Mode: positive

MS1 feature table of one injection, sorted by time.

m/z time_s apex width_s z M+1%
674.292 804 9.9e1 30 - -
637.269 805 1.2e2 12 - -
354.269 805 3.9e1 3 - -
311.255 807 5.0e1 4 - -
659.297 808 8.1e1 13 - -
470.211 808 4.9e1 6 2 42
223.990 808 3.7e1 13 - -
392.269 809 6.8e1 5 - -
707.289 809 4.9e1 19 - -
393.274 809 3.9e1 3 - -
278.251 809 3.7e1 4 - -
743.478 809 4.1e1 7 - -
653.260 809 4.1e1 8 - -
391.280 809 3.7e1 12 - -
638.276 810 1.5e2 30 - -
182.962 810 1.2e2 144 - -
705.280 810 9.0e1 21 - -
687.274 810 7.8e1 19 - -
140.995 810 6.9e1 10 - -
278.246 810 3.9e1 13 - -
743.490 810 3.8e1 9 - -
177.055 811 7.2e1 89 - -
703.279 812 4.0e1 7 - -
238.199 812 6.7e1 21 - -
721.282 812 4.1e1 7 - -
572.478 813 5.5e1 21 - -
470.208 813 4.2e1 12 - -
513.360 814 9.9e1 15 1 37
641.282 814 9.0e1 4 1 44
706.284 814 4.8e1 23 - -
375.167 814 4.5e1 5 - -
634.421 815 4.4e1 20 - -
223.986 815 4.1e1 9 - -
615.412 816 6.1e1 12 - -
531.373 816 5.6e1 9 - -
469.282 816 4.9e1 12 - -
616.406 816 4.4e1 6 - -
721.272 816 4.0e1 4 - -
606.253 816 7.9e1 6 - -
140.993 817 7.3e1 6 - -
